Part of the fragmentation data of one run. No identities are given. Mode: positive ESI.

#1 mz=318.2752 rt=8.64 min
93.0620 = 0.27
94.1172 = 0.19
108.0825 = 1.00
108.1066 = 0.22
109.0648 = 0.22
109.0856 = 0.19
134.0619 = 0.25
156.1242 = 0.21
160.1614 = 0.18
227.1042 = 0.22
229.1604 = 0.22
250.9352 = 0.17
277.9457 = 0.16
299.2023 = 0.21
313.6851 = 0.23
315.1839 = 0.32
316.3097 = 0.23
316.3345 = 0.16

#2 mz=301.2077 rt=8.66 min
95.0832 = 0.08
114.1381 = 0.08
117.0677 = 0.07
125.1001 = 0.08
192.9431 = 0.07
235.1191 = 0.08
239.2286 = 0.12
240.2411 = 0.16
247.2317 = 0.07
258.2496 = 0.28
263.2367 = 0.08
268.7094 = 0.07
269.2120 = 0.10
276.2612 = 0.22
279.9268 = 0.09
294.9313 = 0.07
299.1540 = 0.09
301.2122 = 1.00

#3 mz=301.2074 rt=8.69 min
109.1103 = 0.07
110.1126 = 0.06
150.1366 = 0.06
152.1505 = 0.07
182.1581 = 0.06
188.0885 = 0.07
193.0008 = 0.06
223.0906 = 0.07
239.2338 = 0.17
240.2384 = 0.21
257.2470 = 0.63
258.2502 = 0.85
259.2543 = 0.10
261.1510 = 0.07
275.2594 = 0.07
276.2637 = 0.17
285.7572 = 0.06
301.2108 = 1.00

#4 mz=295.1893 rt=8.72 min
103.0755 = 0.06
123.0118 = 0.06
125.1312 = 0.06
131.1100 = 0.05
140.1066 = 0.05
155.0763 = 0.06
160.1349 = 0.06
167.1373 = 0.05
191.0621 = 0.05
203.1631 = 0.05
221.2275 = 0.07
226.9583 = 0.06
239.2373 = 0.19
250.1568 = 0.06
257.2481 = 1.00
258.2460 = 0.05
259.0969 = 0.05
275.2609 = 0.16

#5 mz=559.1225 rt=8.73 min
232.9176 = 0.06
260.0974 = 0.07
279.1678 = 0.06
294.0908 = 0.07
301.2115 = 1.00
302.2162 = 0.16
315.2589 = 0.09
342.2323 = 0.06
392.1861 = 0.05
398.6690 = 0.07
422.8616 = 0.06
424.3445 = 0.07
429.2252 = 0.06
480.5262 = 0.06
483.3138 = 0.06
498.2610 = 0.07
529.1588 = 0.07
554.5367 = 0.06

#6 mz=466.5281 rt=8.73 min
220.0922 = 0.05
241.1960 = 0.09
281.0531 = 0.05
295.0335 = 0.05
295.1963 = 0.05
296.7248 = 0.06
334.1141 = 0.06
339.7806 = 0.08
384.2189 = 0.05
404.3599 = 0.05
425.6861 = 0.06
427.1991 = 0.20
439.2452 = 0.06
444.1627 = 0.05
446.3736 = 0.07
463.3360 = 0.08
464.3086 = 0.13
466.5342 = 1.00

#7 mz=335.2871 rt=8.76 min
258.8210 = 0.26
276.2204 = 0.29
276.7263 = 0.26
285.2269 = 0.24
285.8951 = 0.24
294.2323 = 0.60
294.3089 = 0.24
294.7252 = 0.27
295.1967 = 0.49
296.1977 = 0.32
303.2323 = 0.53
303.7277 = 0.24
313.1995 = 1.00
314.1976 = 0.24
314.2260 = 0.35
315.9232 = 0.23
326.8268 = 0.25
331.2125 = 0.64

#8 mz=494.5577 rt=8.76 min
169.0570 = 0.66
171.9835 = 0.72
175.1458 = 0.61
178.0791 = 0.60
183.0240 = 0.64
196.1101 = 0.61
286.3125 = 0.64
307.2002 = 0.84
345.9496 = 0.72
350.3018 = 1.00
359.2503 = 0.61
422.1368 = 0.66
429.3028 = 0.64
442.3411 = 0.76
460.3577 = 0.64
465.2861 = 0.70
487.9272 = 0.61
491.3492 = 0.70

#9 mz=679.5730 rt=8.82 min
106.0346 = 0.07
112.9884 = 0.07
184.1271 = 0.07
301.2158 = 0.07
303.2723 = 0.13
318.2626 = 0.07
337.2309 = 0.07
338.2723 = 0.07
341.1908 = 0.08
351.2887 = 1.00
352.2909 = 0.23
387.2704 = 0.07
388.3326 = 0.07
404.9243 = 0.07
444.1224 = 0.08
513.4355 = 0.07
514.4282 = 0.07
609.2842 = 0.07

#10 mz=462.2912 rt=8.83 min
135.0527 = 1.00
149.1388 = 0.34
183.0299 = 0.31
185.1010 = 0.33
201.1259 = 0.29
220.0069 = 0.35
295.1986 = 0.34
300.7536 = 0.39
306.2634 = 0.31
309.2452 = 0.30
312.2556 = 0.31
313.2032 = 0.46
331.2198 = 0.60
332.1457 = 0.31
339.2054 = 0.33
339.2824 = 0.36
374.2812 = 0.54
441.0247 = 0.29

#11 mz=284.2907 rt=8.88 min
95.9778 = 0.53
104.8877 = 0.57
109.1039 = 0.54
116.1046 = 0.66
130.1224 = 0.51
143.1069 = 1.00
151.1087 = 0.58
156.9829 = 0.57
186.1879 = 0.60
200.1413 = 0.57
213.2278 = 0.58
215.0627 = 0.57
242.2491 = 0.58
248.9709 = 0.65
261.0543 = 0.54
262.1527 = 0.60
268.3018 = 0.61
282.2745 = 0.60

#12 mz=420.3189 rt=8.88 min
209.0056 = 0.38
257.2447 = 0.41
270.0610 = 0.41
277.1457 = 0.44
295.1913 = 0.71
296.1896 = 0.38
303.1390 = 0.54
306.2693 = 0.43
308.2125 = 0.44
313.2107 = 0.54
331.2137 = 0.64
332.2171 = 0.39
348.2230 = 0.37
349.1701 = 0.35
349.2377 = 1.00
359.2199 = 0.43
376.2568 = 0.39
392.2207 = 0.40

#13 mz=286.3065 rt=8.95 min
61.8874 = 0.05
123.1262 = 0.06
173.0263 = 0.07
185.0055 = 0.06
209.1292 = 0.06
212.1363 = 0.05
214.2257 = 0.06
220.9386 = 0.08
229.1987 = 0.14
243.8842 = 0.06
245.8900 = 0.06
264.1827 = 0.07
268.2909 = 0.06
282.7032 = 0.08
284.1952 = 0.05
284.2920 = 0.28
286.3098 = 1.00

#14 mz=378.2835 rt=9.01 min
145.1092 = 0.30
148.9513 = 0.26
158.9618 = 0.25
165.0824 = 0.31
174.9431 = 0.31
182.0855 = 0.29
247.1655 = 0.38
275.1020 = 0.27
281.9245 = 0.40
295.2019 = 0.32
313.2297 = 0.40
321.2485 = 0.37
331.2152 = 0.47
350.3616 = 0.35
353.2024 = 0.29
356.7950 = 0.28
359.2558 = 0.36
378.2855 = 1.00

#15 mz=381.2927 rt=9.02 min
107.0866 = 0.40
109.1004 = 0.42
163.1142 = 0.31
177.1642 = 0.29
219.1778 = 0.32
221.1891 = 0.31
280.7097 = 0.34
285.2732 = 0.29
287.2380 = 0.36
295.1935 = 0.34
306.2804 = 0.33
311.2150 = 0.32
315.2235 = 0.70
354.2783 = 0.29
363.3081 = 0.40
365.3190 = 1.00
366.3265 = 0.41
378.2872 = 0.32

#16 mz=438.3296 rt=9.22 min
141.1140 = 0.12
186.0948 = 0.11
192.1143 = 0.12
193.1557 = 0.10
255.1741 = 0.10
280.9295 = 0.11
288.9150 = 0.12
306.7052 = 0.10
326.2029 = 0.17
327.2233 = 0.22
333.2014 = 0.12
343.2673 = 0.10
371.1822 = 0.11
375.1808 = 0.10
382.2556 = 0.11
383.7843 = 0.10
436.7041 = 0.11
438.3361 = 1.00

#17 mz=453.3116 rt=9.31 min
47.0571 = 0.05
174.0676 = 0.07
184.8922 = 0.05
218.9185 = 0.05
235.8641 = 0.05
289.1521 = 0.05
309.1222 = 0.06
312.0932 = 0.05
315.2375 = 0.06
368.6596 = 0.06
382.3081 = 0.09
385.2232 = 0.05
389.3216 = 0.05
413.3706 = 0.05
431.2643 = 0.05
450.3392 = 0.09
451.1844 = 0.05
453.3168 = 1.00

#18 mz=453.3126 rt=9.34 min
211.0947 = 0.08
223.9061 = 0.08
270.0847 = 0.06
297.2602 = 0.06
306.8940 = 0.07
317.9152 = 0.07
319.8309 = 0.07
341.9160 = 0.07
349.3385 = 0.08
379.8376 = 0.06
401.2367 = 0.06
411.2771 = 0.06
413.3742 = 0.06
428.8380 = 0.07
430.0630 = 0.07
433.8314 = 0.07
451.3103 = 0.14
453.3193 = 1.00

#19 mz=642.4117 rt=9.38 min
135.0500 = 0.62
155.1805 = 0.64
235.1314 = 0.62
274.0735 = 0.64
277.1762 = 0.66
351.8577 = 0.69
357.9168 = 0.62
385.3735 = 1.00
469.2151 = 0.65
509.8794 = 0.96
525.2959 = 0.64
600.2966 = 0.84
609.4814 = 0.82
639.3879 = 0.72
639.5096 = 0.81
639.6925 = 0.78
640.3865 = 0.72
640.4573 = 0.64

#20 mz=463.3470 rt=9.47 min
105.0773 = 0.59
123.0798 = 0.41
142.9925 = 0.39
143.0258 = 0.44
158.9615 = 0.43
183.1234 = 0.47
219.0888 = 0.40
252.9023 = 0.46
297.2351 = 0.66
308.8905 = 0.41
327.1430 = 0.42
351.2072 = 0.55
377.8140 = 0.41
381.3466 = 0.62
432.2807 = 0.46
442.2108 = 0.38
460.3293 = 1.00
460.7757 = 0.47

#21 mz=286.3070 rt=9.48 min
119.0831 = 0.07
136.9157 = 0.06
139.1418 = 0.07
199.1487 = 0.07
217.0405 = 0.09
220.9362 = 0.12
229.0333 = 0.07
235.9005 = 0.08
240.1195 = 0.10
245.8841 = 0.07
249.1438 = 0.08
251.8813 = 0.07
256.1637 = 0.07
265.1480 = 0.06
266.2835 = 0.07
274.2079 = 0.10
284.2897 = 0.12
286.3105 = 1.00

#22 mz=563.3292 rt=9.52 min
163.0354 = 0.09
213.1585 = 0.09
226.9473 = 0.09
237.0854 = 0.09
294.9344 = 0.08
362.9222 = 0.12
430.9088 = 0.10
439.3078 = 0.08
449.3178 = 0.10
456.3656 = 0.10
484.2023 = 0.08
490.2386 = 0.08
491.2969 = 0.09
526.3511 = 0.09
546.5508 = 0.09
560.3878 = 0.12
560.4296 = 0.09
563.3353 = 1.00

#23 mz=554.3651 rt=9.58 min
117.9544 = 0.07
136.0555 = 0.07
158.9669 = 0.13
221.1505 = 0.07
226.9552 = 0.07
246.8434 = 0.07
298.1424 = 0.08
320.8778 = 0.07
413.3181 = 0.08
417.9886 = 0.07
420.8623 = 0.08
493.1204 = 0.07
506.8587 = 0.07
536.1636 = 0.08
543.8766 = 0.08
544.3938 = 0.09
551.9081 = 0.10
554.3727 = 1.00

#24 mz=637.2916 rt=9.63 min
158.9632 = 0.14
226.9579 = 0.38
349.3383 = 0.11
362.9269 = 0.12
430.9164 = 0.19
473.2475 = 0.27
499.2113 = 0.14
502.0000 = 0.12
513.2201 = 0.23
519.2521 = 0.12
559.2699 = 0.58
560.2645 = 0.33
561.2861 = 0.12
587.2752 = 0.13
612.5759 = 0.14
619.2872 = 0.24
620.2894 = 0.16
637.3004 = 1.00

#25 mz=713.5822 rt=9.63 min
90.9774 = 0.08
139.1304 = 0.08
158.9646 = 0.08
220.9376 = 0.06
226.9505 = 0.18
230.9323 = 0.07
239.9473 = 0.06
262.1494 = 0.06
317.1277 = 0.07
364.9966 = 0.06
368.2168 = 0.06
368.2939 = 1.00
369.2981 = 0.18
441.8858 = 0.07
444.8152 = 0.06
448.3651 = 0.06
476.8596 = 0.06
501.4561 = 0.07

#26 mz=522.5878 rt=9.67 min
177.0555 = 0.05
184.8922 = 0.04
203.9126 = 0.05
210.1123 = 0.06
217.8713 = 0.05
320.8558 = 0.05
362.9229 = 0.05
381.8372 = 0.05
388.8477 = 0.06
389.2704 = 0.05
397.3702 = 0.05
451.8060 = 0.05
453.3091 = 0.08
457.7908 = 0.05
481.3551 = 0.05
490.3265 = 0.05
520.5923 = 0.06
522.5948 = 1.00

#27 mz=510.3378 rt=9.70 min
124.0870 = 0.43
127.0735 = 0.36
144.0756 = 0.42
164.0792 = 0.41
191.0484 = 0.32
201.1342 = 0.38
226.9539 = 0.61
283.1059 = 0.68
298.1599 = 0.38
306.8894 = 0.33
379.0737 = 0.34
388.8548 = 0.34
427.2360 = 0.38
427.3540 = 0.49
469.1634 = 0.33
508.3384 = 0.38
508.3525 = 0.65
508.5797 = 1.00

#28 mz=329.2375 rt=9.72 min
95.0853 = 0.16
112.0829 = 0.19
158.9641 = 0.22
167.9286 = 0.22
190.8920 = 0.18
203.0445 = 0.21
214.1424 = 0.16
226.1457 = 0.18
234.1531 = 0.18
249.1134 = 0.17
255.1210 = 0.17
268.2702 = 0.44
285.2759 = 0.79
286.2835 = 1.00
287.2851 = 0.16
289.1707 = 0.15
290.1658 = 0.19
304.2926 = 0.20

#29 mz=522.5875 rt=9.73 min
184.8820 = 1.00
187.1214 = 0.56
268.2956 = 0.49
270.3153 = 0.49
288.9128 = 0.49
306.2115 = 0.49
335.1819 = 0.56
343.2722 = 0.49
357.9853 = 0.52
360.2843 = 0.53
428.7892 = 0.52
457.1665 = 0.52
467.4801 = 0.61
478.3788 = 0.49
505.2608 = 0.51
520.2924 = 0.79
520.6041 = 0.59
520.6693 = 0.57

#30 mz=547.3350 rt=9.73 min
167.0966 = 0.09
183.0840 = 0.08
187.1214 = 0.07
200.2014 = 0.07
273.1785 = 0.08
318.9528 = 0.07
329.2542 = 0.13
369.2418 = 0.08
379.2372 = 0.07
397.2881 = 0.07
419.1504 = 0.08
440.3568 = 0.08
468.3573 = 0.12
507.3443 = 0.07
510.8651 = 0.08
512.3232 = 0.08
544.5590 = 0.10
547.3425 = 1.00

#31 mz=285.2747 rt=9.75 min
103.0732 = 0.13
115.0751 = 0.06
117.1022 = 0.06
125.0957 = 0.10
145.1240 = 0.06
163.1529 = 0.05
167.1389 = 0.06
173.1542 = 0.08
177.1646 = 0.06
185.1010 = 0.05
187.1649 = 0.07
201.1826 = 0.08
215.1974 = 0.09
247.2461 = 0.10
265.1909 = 0.05
265.2580 = 0.06
281.7012 = 0.06
285.2790 = 1.00

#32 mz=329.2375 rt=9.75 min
124.1203 = 0.32
163.9059 = 0.37
244.3049 = 0.29
249.2638 = 0.31
254.8727 = 0.33
257.1178 = 0.33
263.1270 = 0.30
263.8895 = 0.33
267.2655 = 0.33
268.2691 = 0.39
285.2861 = 0.27
286.2865 = 1.00
287.2773 = 0.30
304.2985 = 0.33
327.3064 = 0.34
327.3352 = 0.33

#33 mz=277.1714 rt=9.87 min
109.0581 = 0.97
116.0918 = 0.68
135.1168 = 0.73
141.9972 = 0.73
150.9279 = 0.88
185.9084 = 0.73
207.9397 = 0.78
211.9830 = 0.92
215.0658 = 0.69
229.1629 = 1.00
230.0073 = 0.73
233.9269 = 0.78
233.9999 = 0.71
234.1583 = 0.93
238.9890 = 0.90
256.8524 = 0.68
267.2784 = 0.71
275.1350 = 0.78

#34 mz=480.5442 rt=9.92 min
113.0986 = 0.11
161.0973 = 0.09
174.9408 = 0.09
184.8926 = 0.13
235.1253 = 0.09
262.9140 = 0.09
289.9248 = 0.09
337.1849 = 0.10
342.9400 = 0.08
343.2718 = 0.10
366.9121 = 0.10
410.8622 = 0.09
441.3340 = 0.10
444.3036 = 0.10
472.3420 = 0.11
478.5370 = 0.15
478.7788 = 0.09
480.5501 = 1.00

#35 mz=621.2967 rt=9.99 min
149.1413 = 0.18
205.1228 = 0.16
248.1277 = 0.19
318.8602 = 0.20
340.3711 = 0.19
460.2304 = 0.44
461.2348 = 0.45
469.9316 = 0.19
473.2344 = 0.24
492.2071 = 0.18
505.2295 = 0.25
533.2482 = 0.40
561.2842 = 1.00
562.2914 = 0.46
563.3033 = 0.33
575.2709 = 0.23
592.2657 = 0.22
594.2683 = 0.19

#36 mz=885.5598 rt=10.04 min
135.0058 = 0.10
158.9635 = 0.25
219.9356 = 0.11
221.1534 = 0.10
226.9528 = 0.17
301.1466 = 0.12
315.1950 = 0.11
362.9128 = 0.10
413.2673 = 0.26
491.3274 = 0.15
494.5659 = 1.00
495.2999 = 0.66
495.4004 = 0.09
495.5688 = 0.25
496.3016 = 0.42
497.3074 = 0.17
816.4045 = 0.09
821.6221 = 0.10

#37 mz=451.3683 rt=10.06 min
70.9298 = 0.13
142.0709 = 0.14
185.0222 = 0.14
227.9565 = 0.14
261.2284 = 0.13
286.9834 = 0.12
290.2463 = 0.14
313.1877 = 0.14
341.2325 = 0.14
358.7566 = 0.13
371.3280 = 0.13
390.2765 = 0.12
410.9906 = 0.12
413.2647 = 1.00
414.2751 = 0.35
437.3076 = 0.13
443.8330 = 0.13
449.3298 = 0.22

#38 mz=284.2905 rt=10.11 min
91.1022 = 0.61
97.1003 = 0.87
99.0775 = 0.60
115.9632 = 0.67
122.1015 = 0.91
135.1214 = 0.60
141.9948 = 0.72
167.9976 = 0.67
168.9896 = 0.61
184.8866 = 0.69
187.1751 = 0.64
203.1486 = 0.72
243.8841 = 1.00
247.2404 = 0.63
261.8865 = 0.69
266.2829 = 0.67
267.2848 = 0.69
268.2935 = 0.66

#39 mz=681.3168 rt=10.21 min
158.9657 = 0.22
187.0423 = 0.25
403.2190 = 0.24
488.2259 = 0.24
565.2827 = 0.24
566.2858 = 0.27
576.2813 = 0.22
579.2948 = 0.25
591.2676 = 0.25
593.3177 = 0.22
594.3210 = 1.00
594.4612 = 0.22
595.3248 = 0.48
596.3332 = 0.23
635.2858 = 0.43
659.4048 = 0.24
677.4414 = 0.31
678.4459 = 0.26

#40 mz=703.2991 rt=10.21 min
73.9845 = 0.29
158.9611 = 0.60
226.9491 = 0.87
227.9617 = 0.34
252.8370 = 0.29
294.9357 = 0.28
430.9117 = 1.00
434.8978 = 0.27
543.2658 = 0.28
566.8850 = 0.26
585.9944 = 0.26
587.2651 = 0.36
598.2585 = 0.50
599.2582 = 0.42
614.2675 = 0.36
615.2921 = 0.35
616.3007 = 0.90
657.2803 = 0.40

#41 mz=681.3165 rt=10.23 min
225.1703 = 0.17
321.0846 = 0.17
448.2670 = 0.16
493.2608 = 0.33
503.2419 = 0.17
521.2957 = 0.34
522.2814 = 0.37
534.8279 = 0.16
547.2645 = 0.38
565.2797 = 0.36
566.2888 = 0.28
575.2744 = 0.16
579.2947 = 0.22
593.3032 = 0.40
594.3187 = 1.00
595.3217 = 0.79
614.8732 = 0.17
621.3217 = 0.17

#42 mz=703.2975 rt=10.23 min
158.9667 = 0.24
191.1115 = 0.18
226.9522 = 1.00
362.9221 = 0.35
367.0487 = 0.18
430.9152 = 0.65
494.5535 = 0.18
498.9119 = 0.29
515.2440 = 0.25
543.2693 = 0.45
566.8888 = 0.21
587.2708 = 0.20
589.2548 = 0.25
597.2410 = 0.20
598.2570 = 0.25
614.2371 = 0.26
615.2952 = 0.75
616.2999 = 0.52

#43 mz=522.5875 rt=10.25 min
110.9221 = 0.03
124.0776 = 0.02
184.8853 = 0.10
187.1448 = 0.03
195.1048 = 0.02
202.1028 = 0.03
218.9002 = 0.02
252.8832 = 0.05
270.3155 = 0.09
282.3317 = 0.02
320.8655 = 0.06
388.8482 = 0.06
400.7248 = 0.02
456.8342 = 0.03
479.3820 = 0.02
481.2904 = 0.03
520.5773 = 0.10
522.5939 = 1.00

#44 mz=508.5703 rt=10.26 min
228.9395 = 0.10
245.1258 = 0.12
288.9212 = 0.10
294.1683 = 0.09
296.1276 = 0.11
306.8922 = 0.11
336.7961 = 0.10
369.8518 = 0.10
375.3457 = 0.10
393.0996 = 0.11
397.3215 = 0.11
439.1562 = 0.15
442.9139 = 0.13
447.7778 = 0.10
490.3913 = 0.11
505.7824 = 0.10
506.5731 = 0.18
508.5755 = 1.00

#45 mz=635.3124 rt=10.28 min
158.9637 = 0.06
226.9519 = 0.14
362.9235 = 0.21
430.9128 = 0.10
460.2341 = 0.04
461.2299 = 0.05
487.2417 = 0.03
498.9057 = 0.07
533.2503 = 0.03
534.2577 = 0.03
561.2820 = 0.20
562.2861 = 0.05
563.2997 = 0.08
564.3013 = 0.05
589.2922 = 0.04
607.2916 = 0.05
633.4162 = 0.09
635.3206 = 1.00

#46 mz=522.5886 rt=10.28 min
151.1233 = 0.04
177.0525 = 0.04
184.8903 = 0.08
226.9553 = 0.05
258.2702 = 0.05
268.2909 = 0.04
270.3164 = 0.08
272.3256 = 0.05
281.3228 = 0.06
318.8577 = 0.05
320.8620 = 0.05
386.8661 = 0.05
453.4819 = 0.06
456.8417 = 0.05
478.3239 = 0.04
481.3366 = 0.05
489.2947 = 0.05
522.5931 = 1.00

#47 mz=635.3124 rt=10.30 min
158.9620 = 0.30
226.9503 = 0.61
362.9272 = 0.59
430.9112 = 0.37
432.1897 = 0.22
448.2163 = 0.18
461.2356 = 0.39
462.2397 = 0.14
473.2347 = 0.14
498.9143 = 0.15
506.2632 = 0.14
533.2581 = 0.23
534.2515 = 0.15
561.2874 = 1.00
562.2897 = 0.53
563.3000 = 0.44
564.3049 = 0.18
633.4715 = 0.14

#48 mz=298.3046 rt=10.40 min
109.1079 = 0.34
123.0223 = 0.33
130.0950 = 0.35
139.9857 = 0.30
158.9614 = 0.99
184.8910 = 0.77
185.8944 = 0.30
207.1993 = 0.32
245.2224 = 0.29
251.9155 = 0.28
252.8773 = 1.00
253.8675 = 0.49
258.2828 = 0.29
264.1631 = 0.28
273.1768 = 0.30
281.6899 = 0.30
285.1949 = 0.30
296.1858 = 0.30

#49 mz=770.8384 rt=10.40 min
158.9615 = 0.18
226.9505 = 1.00
228.9640 = 0.10
242.9245 = 0.09
255.1145 = 0.10
268.8256 = 0.11
271.1279 = 0.09
298.9152 = 0.12
362.9320 = 0.15
367.1637 = 0.13
427.1560 = 0.09
430.9143 = 0.31
498.8990 = 0.25
499.9177 = 0.10
566.8845 = 0.15
568.8270 = 0.10
600.7640 = 0.09
703.7922 = 0.09

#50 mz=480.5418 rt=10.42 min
153.1664 = 0.56
158.9621 = 0.53
215.0196 = 0.56
216.9326 = 0.67
243.2794 = 0.49
268.8268 = 0.56
313.0966 = 0.49
345.2104 = 0.63
382.8030 = 0.48
388.8549 = 0.53
403.7803 = 0.57
439.2920 = 0.51
441.3012 = 0.84
442.3148 = 1.00
457.2424 = 0.57
477.4164 = 0.54
477.8688 = 0.60
478.5391 = 0.62

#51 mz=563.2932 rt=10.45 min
158.9635 = 0.35
226.9510 = 1.00
294.9382 = 0.26
362.9305 = 0.99
430.9124 = 0.45
433.2014 = 0.26
434.2448 = 0.19
435.2559 = 0.55
447.2143 = 0.35
459.2453 = 0.20
461.2338 = 0.63
507.2743 = 0.21
518.2576 = 0.22
535.2687 = 0.74
535.3116 = 0.59
548.2795 = 0.22
560.3781 = 0.20
561.6066 = 0.20

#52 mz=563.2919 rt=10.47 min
158.9637 = 0.64
226.9519 = 0.88
288.9308 = 0.39
362.9257 = 1.00
362.9656 = 0.35
430.9160 = 0.59
435.2534 = 0.47
447.2166 = 0.52
461.2321 = 0.34
462.2273 = 0.48
507.2706 = 0.54
517.2529 = 0.38
534.2573 = 0.39
535.2681 = 0.47
535.3028 = 0.46
536.3165 = 0.38
560.3935 = 0.35
561.4014 = 0.42

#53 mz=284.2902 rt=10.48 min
100.9589 = 0.76
105.0288 = 0.75
141.1759 = 0.96
148.0350 = 0.78
162.0411 = 0.88
192.9682 = 1.00
202.9791 = 0.78
210.8897 = 0.76
222.0221 = 0.73
233.9063 = 0.80
261.9022 = 0.76
268.3019 = 1.00
269.0588 = 0.96

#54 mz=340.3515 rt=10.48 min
184.9035 = 0.73
223.2099 = 0.55
227.2153 = 0.83
228.1013 = 0.67
272.0905 = 0.80
298.3012 = 0.92
322.3098 = 0.69
338.3397 = 1.00

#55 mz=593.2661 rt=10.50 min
111.0652 = 0.06
158.9658 = 0.08
184.8876 = 0.07
219.1369 = 0.07
388.8604 = 0.12
412.6717 = 0.06
447.2283 = 0.06
456.8413 = 0.14
476.2172 = 0.06
503.2471 = 0.45
504.2523 = 0.18
549.2889 = 0.28
550.2983 = 0.10
565.2752 = 0.14
587.0308 = 0.08
589.3865 = 0.07
589.4637 = 0.07
593.2741 = 1.00

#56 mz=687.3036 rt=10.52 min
158.9628 = 0.13
483.2134 = 0.18
509.1967 = 0.44
510.1964 = 0.19
527.2061 = 1.00
528.2088 = 0.41
529.2195 = 0.25
541.2217 = 0.15
542.2290 = 0.71
543.2324 = 0.27
559.2677 = 0.16
581.2553 = 0.19
587.2607 = 0.15
641.2692 = 0.38
642.2817 = 0.76
643.2847 = 0.77
644.2906 = 0.30
685.4373 = 0.24

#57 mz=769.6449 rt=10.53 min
158.9640 = 0.08
180.0690 = 0.02
226.9510 = 0.12
292.9111 = 0.02
362.9254 = 0.03
396.3240 = 1.00
396.4150 = 0.02
397.3287 = 0.24
398.3272 = 0.06
498.9046 = 0.03
540.7410 = 0.02
566.8920 = 0.04

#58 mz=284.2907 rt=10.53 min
46.9589 = 0.07
124.0138 = 0.08
156.8885 = 0.08
159.1176 = 0.10
168.9771 = 0.07
188.1188 = 0.08
200.1784 = 0.10
202.8711 = 0.09
214.9961 = 0.09
230.8627 = 0.09
236.2067 = 0.11
266.2888 = 0.06
267.2528 = 0.09
282.2867 = 0.08
284.2947 = 1.00

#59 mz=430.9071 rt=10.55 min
90.9853 = 0.11
158.9649 = 0.23
159.1205 = 0.11
163.0943 = 0.11
164.1586 = 0.13
175.1175 = 0.12
215.1540 = 0.12
226.9520 = 1.00
227.9586 = 0.12
233.1917 = 0.11
248.2534 = 0.11
252.8847 = 0.11
292.0268 = 0.12
354.3194 = 0.10
384.3396 = 0.21
401.3849 = 0.11
411.3667 = 0.14
412.3772 = 0.17

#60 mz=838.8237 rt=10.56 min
175.0859 = 0.09
226.9515 = 0.70
227.9542 = 0.08
292.9515 = 0.09
320.8717 = 0.08
362.9297 = 0.15
389.3032 = 0.09
396.3292 = 0.09
397.3289 = 0.09
430.9138 = 0.18
466.5367 = 1.00
467.5380 = 0.24
498.8976 = 0.08
566.8882 = 0.16
702.8694 = 0.16
703.8760 = 0.13
767.4985 = 0.08
770.8574 = 0.13

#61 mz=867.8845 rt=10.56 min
95.0814 = 0.07
107.9702 = 0.07
226.9512 = 0.32
320.8636 = 0.08
362.9289 = 0.14
396.3348 = 0.10
420.3207 = 0.08
429.3170 = 0.07
430.9071 = 0.07
464.9060 = 0.10
494.5667 = 1.00
495.5692 = 0.29
496.5861 = 0.09
508.1651 = 0.08
728.7624 = 0.07
798.5074 = 0.07
806.7022 = 0.07
837.6079 = 0.07

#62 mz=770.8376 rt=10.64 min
158.9621 = 0.16
226.8102 = 0.09
226.9509 = 1.00
239.1771 = 0.08
303.1432 = 0.09
362.9274 = 0.22
362.9878 = 0.10
363.8757 = 0.09
414.7764 = 0.09
430.9161 = 0.51
453.9242 = 0.08
498.9023 = 0.49
500.9107 = 0.09
566.8862 = 0.45
634.8797 = 0.18
703.7791 = 0.09
735.0661 = 0.09
770.8418 = 0.12

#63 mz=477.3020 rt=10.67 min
136.0094 = 0.36
175.9558 = 0.38
193.0815 = 0.40
205.1455 = 0.50
242.2840 = 0.38
326.9932 = 0.39
371.1523 = 0.37
377.1581 = 0.44
397.3313 = 0.42
406.4083 = 0.34
431.3271 = 0.33
431.3808 = 0.35
432.7544 = 0.34
433.3674 = 0.37
439.2898 = 0.35
441.3132 = 0.44
475.3252 = 1.00
475.4052 = 0.49

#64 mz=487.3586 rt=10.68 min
172.1067 = 0.07
188.1026 = 0.06
218.9153 = 0.07
226.9537 = 0.06
234.9362 = 0.07
260.2839 = 0.07
304.9794 = 0.07
338.3298 = 0.07
351.1900 = 0.06
371.1293 = 0.06
380.1947 = 0.07
419.3333 = 0.07
434.9308 = 0.06
446.3701 = 0.06
464.2104 = 0.08
484.5553 = 0.07
485.3604 = 0.07
487.3640 = 1.00

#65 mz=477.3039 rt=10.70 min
158.9655 = 0.93
174.9384 = 0.93
184.8862 = 1.00
226.9486 = 0.72
285.3379 = 0.75
335.2329 = 0.74
363.2883 = 0.93
363.9904 = 0.89
396.3327 = 0.70
399.0436 = 0.77
431.3359 = 0.72
435.3632 = 0.72
437.3423 = 0.77
441.1340 = 0.93
474.3649 = 0.81
475.3308 = 0.95
475.4135 = 0.95
475.4692 = 0.68

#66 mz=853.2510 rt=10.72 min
158.9627 = 0.12
226.9493 = 0.18
425.1447 = 0.10
438.5099 = 0.10
459.9617 = 0.11
519.2614 = 0.10
610.2721 = 0.10
675.1882 = 0.27
721.2226 = 0.16
722.2233 = 0.14
761.1856 = 0.11
765.2169 = 1.00
766.2126 = 0.34
767.2299 = 0.14
779.2290 = 0.14
807.2234 = 0.18
808.2447 = 0.19
851.5740 = 0.10

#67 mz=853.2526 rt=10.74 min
226.9518 = 0.14
519.2416 = 0.06
582.8497 = 0.07
610.3159 = 0.07
666.2000 = 0.06
675.1796 = 0.13
676.1846 = 0.10
721.2259 = 0.25
722.2294 = 0.14
747.2041 = 0.09
748.2339 = 0.06
765.2131 = 1.00
766.2151 = 0.37
767.2234 = 0.07
780.2271 = 0.06
787.8477 = 0.07
807.2231 = 0.14
808.2411 = 0.10

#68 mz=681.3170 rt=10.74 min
156.9861 = 0.11
226.9526 = 0.15
228.9620 = 0.11
379.9275 = 0.13
422.2565 = 0.12
430.9091 = 0.23
502.7730 = 0.15
503.2458 = 0.33
521.7930 = 0.15
549.2908 = 0.34
553.5122 = 0.12
592.8422 = 0.12
593.2778 = 1.00
594.2829 = 0.21
595.2795 = 0.21
635.2855 = 0.12
660.8016 = 0.12
663.7827 = 0.14

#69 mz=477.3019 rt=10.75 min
228.2668 = 0.21
248.2220 = 0.23
256.3018 = 0.21
270.9789 = 0.20
285.3311 = 0.22
298.8242 = 0.21
304.9972 = 0.23
306.8841 = 0.22
337.1479 = 0.22
339.0373 = 0.27
390.8363 = 0.20
415.0774 = 0.30
439.3466 = 0.21
440.3067 = 0.21
442.7114 = 0.22
474.3779 = 0.20
475.3263 = 1.00
475.3885 = 0.26

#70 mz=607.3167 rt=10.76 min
146.1198 = 0.58
200.9596 = 0.26
226.9531 = 0.33
336.9288 = 0.26
447.2261 = 0.22
450.2452 = 0.31
460.2188 = 0.34
461.2364 = 0.65
463.2336 = 0.25
469.3718 = 0.31
503.2917 = 0.22
533.2581 = 0.22
550.2952 = 0.26
561.2834 = 1.00
562.2931 = 0.54
563.3010 = 0.32
604.4291 = 0.35
605.3916 = 0.25

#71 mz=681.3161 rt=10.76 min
226.9514 = 0.33
235.1261 = 0.22
406.9113 = 0.17
406.9689 = 0.19
460.2281 = 0.20
465.2416 = 0.25
503.2470 = 0.70
504.2515 = 0.32
549.2854 = 0.40
550.1981 = 0.25
560.2722 = 0.19
593.2751 = 1.00
594.2774 = 0.34
608.2953 = 0.20
635.2610 = 0.21
678.4523 = 0.25
678.9402 = 0.25
679.5264 = 0.27

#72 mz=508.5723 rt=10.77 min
90.9755 = 0.26
137.1286 = 0.26
184.9717 = 0.29
209.1185 = 0.32
261.9185 = 0.27
284.2870 = 0.27
302.8915 = 0.28
306.8988 = 0.49
308.2010 = 0.29
318.7893 = 0.27
338.2723 = 0.29
354.2638 = 0.34
371.1535 = 0.27
374.9015 = 0.31
377.1555 = 0.27
438.4051 = 0.34
445.3881 = 0.28
465.3849 = 1.00

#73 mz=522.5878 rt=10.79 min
184.8897 = 0.72
220.9411 = 0.33
252.8784 = 0.47
278.9126 = 0.34
295.2293 = 0.34
311.0544 = 0.38
320.8654 = 0.87
377.2824 = 0.34
386.8762 = 0.32
388.8564 = 0.49
389.0127 = 0.34
433.8239 = 0.36
456.8390 = 0.71
479.8122 = 0.37
480.3137 = 0.53
485.3651 = 0.34
504.4600 = 0.41
520.5798 = 1.00

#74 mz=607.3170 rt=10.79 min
158.9663 = 0.16
226.9584 = 0.17
374.0343 = 0.11
447.2213 = 0.19
449.2333 = 0.14
460.2333 = 0.13
461.2328 = 0.26
462.2373 = 0.19
473.2414 = 0.12
505.2631 = 0.10
533.2600 = 0.24
534.2628 = 0.13
550.2846 = 0.14
561.2857 = 1.00
562.2880 = 0.48
563.2916 = 0.10
577.2830 = 0.10
580.3415 = 0.12

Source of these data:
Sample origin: Cyanobacteria
Acquired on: maXis
Preparation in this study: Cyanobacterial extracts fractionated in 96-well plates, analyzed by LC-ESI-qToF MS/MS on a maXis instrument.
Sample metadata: method: LC-ESI-qToF MS/MS, maXis
Data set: Cyanobacteria
